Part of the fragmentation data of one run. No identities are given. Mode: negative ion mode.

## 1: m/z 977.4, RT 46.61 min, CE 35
294.4; 48 | 329.3; 49 | 473.3; 203 | 474.3; 116 | 491.5; 296 | 492.5; 242 | 635.5; 218 | 636.4; 120 | 653.4; 138 | 654.5; 281 | 797.3; 180 | 798.5; 267 | 815.4; 50 | 816.4; 258 | 933.6; 47 | 942.6; 63 | 947.3; 101 | 948.2; 80 | 956.4; 72 | 959.3; 514 | 960.5; 1000 | 961.5; 66

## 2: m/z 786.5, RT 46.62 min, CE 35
283.3; 59 | 417.3; 85 | 418.4; 59 | 419.4; 87 | 420.2; 59 | 437.3; 49 | 699.5; 1000 | 700.4; 697 | 765.1; 99

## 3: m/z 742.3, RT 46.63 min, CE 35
456.1; 41 | 512.4; 164 | 629.4; 343 | 630.0; 122 | 660.1; 81 | 669.0; 139 | 709.4; 45 | 711.1; 60 | 715.5; 60 | 724.5; 1000 | 733.4; 345

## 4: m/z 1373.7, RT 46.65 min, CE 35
915.5; 96 | 1018.5; 49 | 1087.4; 111 | 1133.6; 177 | 1214.6; 51 | 1216.6; 79 | 1240.6; 42 | 1241.6; 95 | 1258.6; 1000 | 1331.6; 170 | 1355.6; 203 | 1356.6; 177

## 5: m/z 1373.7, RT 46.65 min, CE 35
915.5; 106 | 916.5; 94 | 1087.4; 80 | 1088.6; 74 | 1133.6; 116 | 1134.6; 150 | 1214.8; 40 | 1215.7; 41 | 1216.6; 51 | 1217.6; 74 | 1241.5; 95 | 1242.5; 103 | 1258.6; 689 | 1259.6; 1000 | 1330.9; 42 | 1331.8; 143 | 1332.7; 162 | 1355.6; 121 | 1356.6; 275 | 1357.7; 158

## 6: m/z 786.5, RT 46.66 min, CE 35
283.4; 89 | 417.4; 57 | 419.4; 105 | 437.4; 44 | 699.4; 1000 | 700.4; 820

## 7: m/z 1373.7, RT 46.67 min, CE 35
915.5; 48 | 916.6; 74 | 1019.7; 46 | 1088.5; 143 | 1089.4; 47 | 1134.7; 164 | 1135.6; 114 | 1215.8; 41 | 1218.7; 54 | 1241.5; 45 | 1242.6; 97 | 1243.6; 58 | 1258.8; 88 | 1259.6; 1000 | 1260.6; 744 | 1331.9; 41 | 1332.6; 98 | 1333.6; 128 | 1356.5; 174 | 1357.7; 337 | 1358.7; 125

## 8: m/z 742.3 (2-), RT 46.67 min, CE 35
494.9; 67 | 503.5; 96 | 512.3; 237 | 513.4; 48 | 572.4; 44 | 609.5; 87 | 620.5; 103 | 627.7; 59 | 629.7; 280 | 660.1; 72 | 669.4; 175 | 678.1; 111 | 709.2; 43 | 724.4; 1000 | 728.0; 113 | 732.5; 91 | 733.6; 619 | 841.4; 44 | 856.5; 41 | 954.4; 342 | 992.3; 99 | 1320.9; 54

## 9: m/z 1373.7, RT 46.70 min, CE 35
915.5; 99 | 1087.5; 98 | 1133.7; 160 | 1214.7; 40 | 1216.7; 88 | 1241.7; 101 | 1258.6; 1000 | 1331.7; 192 | 1355.6; 167 | 1356.7; 173

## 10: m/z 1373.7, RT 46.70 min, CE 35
915.5; 115 | 916.6; 63 | 1087.6; 161 | 1088.7; 91 | 1133.5; 163 | 1134.6; 142 | 1215.8; 92 | 1216.8; 55 | 1217.6; 62 | 1240.6; 48 | 1241.7; 131 | 1242.7; 98 | 1258.6; 928 | 1259.6; 1000 | 1331.0; 54 | 1331.7; 159 | 1332.7; 198 | 1355.6; 159 | 1356.6; 310 | 1357.6; 191

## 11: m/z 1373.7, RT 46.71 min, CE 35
915.7; 76 | 916.5; 78 | 917.5; 56 | 1088.6; 81 | 1089.6; 63 | 1133.6; 56 | 1134.6; 160 | 1135.6; 117 | 1216.7; 77 | 1218.7; 77 | 1241.6; 58 | 1242.5; 108 | 1243.6; 95 | 1258.8; 157 | 1259.7; 823 | 1260.6; 1000 | 1331.9; 78 | 1332.6; 163 | 1333.7; 225 | 1356.6; 143 | 1357.6; 440 | 1358.7; 214

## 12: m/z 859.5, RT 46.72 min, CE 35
279.2; 148 | 281.3; 560 | 417.1; 632 | 462.2; 106 | 571.3; 250 | 577.3; 285 | 579.5; 1000 | 580.6; 168 | 597.5; 238 | 697.3; 274 | 733.1; 359 | 738.0; 280 | 744.3; 174 | 769.2; 110 | 772.9; 129 | 777.5; 163 | 799.4; 305 | 823.1; 202 | 827.6; 161 | 829.5; 199 | 837.5; 170 | 844.6; 128

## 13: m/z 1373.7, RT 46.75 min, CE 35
915.6; 112 | 916.4; 46 | 1087.5; 110 | 1088.6; 56 | 1133.6; 155 | 1134.7; 84 | 1214.5; 41 | 1215.6; 48 | 1216.6; 53 | 1217.6; 51 | 1241.6; 102 | 1242.7; 78 | 1258.6; 1000 | 1259.6; 680 | 1331.7; 165 | 1332.7; 113 | 1355.7; 212 | 1356.6; 259 | 1357.7; 111

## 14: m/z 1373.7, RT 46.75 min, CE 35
915.5; 61 | 916.5; 80 | 1087.7; 45 | 1088.6; 115 | 1089.6; 72 | 1134.6; 155 | 1135.6; 166 | 1216.8; 42 | 1217.8; 58 | 1242.6; 153 | 1243.6; 93 | 1258.6; 111 | 1259.6; 1000 | 1260.6; 923 | 1332.6; 189 | 1333.8; 226 | 1356.6; 179 | 1357.7; 359 | 1358.7; 137

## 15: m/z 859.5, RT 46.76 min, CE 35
259.1; 96 | 279.3; 145 | 281.4; 469 | 297.3; 67 | 354.5; 105 | 364.5; 124 | 411.5; 69 | 417.1; 418 | 553.5; 174 | 579.5; 1000 | 597.6; 233 | 682.9; 80 | 766.7; 118 | 795.2; 177 | 797.7; 60 | 815.1; 647 | 829.0; 104 | 829.7; 99 | 837.4; 79 | 840.7; 135 | 844.1; 558 | 845.0; 126

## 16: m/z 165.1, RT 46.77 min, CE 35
146.9; 1000

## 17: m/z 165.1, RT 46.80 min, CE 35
147.0; 1000

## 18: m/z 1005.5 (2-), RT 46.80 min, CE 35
843.7; 195 | 865.1; 44 | 879.7; 170 | 885.8; 124 | 906.7; 262 | 915.7; 1000 | 924.4; 170 | 925.1; 86 | 960.3; 76

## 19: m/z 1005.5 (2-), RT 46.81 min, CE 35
843.5; 220 | 864.5; 68 | 879.6; 142 | 885.6; 124 | 906.4; 291 | 915.5; 1000 | 916.2; 52 | 924.6; 311 | 960.5; 55 | 1687.9; 94 | 1972.6; 65 | 1979.9; 191

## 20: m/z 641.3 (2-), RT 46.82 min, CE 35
452.1; 45 | 482.4; 109 | 539.3; 44 | 576.1; 184 | 611.4; 127 | 617.6; 61 | 626.6; 1000 | 632.4; 235 | 653.4; 142 | 654.4; 52

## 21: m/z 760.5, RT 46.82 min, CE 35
391.2; 101 | 419.4; 41 | 531.7; 47 | 575.5; 55 | 589.9; 55 | 598.5; 40 | 629.0; 78 | 643.4; 42 | 650.4; 51 | 673.5; 1000 | 741.6; 58 | 742.4; 125 | 751.1; 98

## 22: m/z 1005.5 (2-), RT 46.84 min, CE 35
843.5; 226 | 844.1; 109 | 864.6; 51 | 879.6; 170 | 885.7; 172 | 897.5; 42 | 906.7; 267 | 915.7; 1000 | 924.7; 392 | 960.7; 104

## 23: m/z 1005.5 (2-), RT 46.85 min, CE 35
843.4; 324 | 864.7; 139 | 876.7; 62 | 879.5; 254 | 885.5; 123 | 906.6; 113 | 915.5; 1000 | 924.5; 308 | 960.6; 74 | 987.4; 40 | 1687.6; 57

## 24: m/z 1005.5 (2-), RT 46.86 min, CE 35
843.9; 330 | 844.6; 87 | 865.0; 82 | 877.0; 67 | 880.1; 415 | 886.0; 126 | 898.0; 69 | 906.9; 114 | 907.5; 94 | 916.0; 1000 | 916.7; 158 | 924.9; 421 | 946.1; 75 | 961.1; 187 | 1688.8; 41

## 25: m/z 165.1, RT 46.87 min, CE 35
146.9; 1000

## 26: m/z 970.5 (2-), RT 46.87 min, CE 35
570.0; 108 | 698.8; 82 | 777.8; 59 | 816.3; 48 | 829.5; 50 | 871.4; 61 | 880.0; 102 | 889.6; 201 | 910.5; 112 | 916.6; 68 | 922.4; 41 | 925.6; 1000 | 933.6; 97 | 940.7; 455 | 943.0; 125 | 950.5; 63 | 951.3; 77 | 952.4; 373 | 992.4; 139 | 1746.3; 99 | 1926.0; 97 | 1940.8; 67

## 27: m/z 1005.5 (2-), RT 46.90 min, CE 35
843.8; 290 | 864.6; 79 | 879.5; 126 | 880.1; 62 | 885.7; 108 | 906.7; 104 | 915.7; 1000 | 924.7; 370 | 945.8; 51 | 960.7; 121

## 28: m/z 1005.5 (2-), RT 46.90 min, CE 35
555.9; 45 | 843.4; 319 | 864.5; 71 | 876.5; 54 | 879.5; 293 | 885.5; 181 | 906.5; 198 | 915.5; 1000 | 924.5; 454 | 960.6; 140

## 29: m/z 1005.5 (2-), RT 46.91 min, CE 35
844.0; 366 | 865.0; 69 | 876.8; 53 | 879.9; 236 | 880.5; 60 | 886.0; 102 | 907.1; 227 | 916.1; 1000 | 925.1; 570 | 952.0; 45 | 961.0; 161

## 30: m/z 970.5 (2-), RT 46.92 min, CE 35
889.6; 109 | 925.5; 1000 | 926.2; 160 | 931.6; 124 | 940.6; 154

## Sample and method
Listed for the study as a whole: food metagenome, blank sample
Acquired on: LTQ-FT (Thermo Fisher Scientific)
Run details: organism: food metagenome; food: Bread
Dataset: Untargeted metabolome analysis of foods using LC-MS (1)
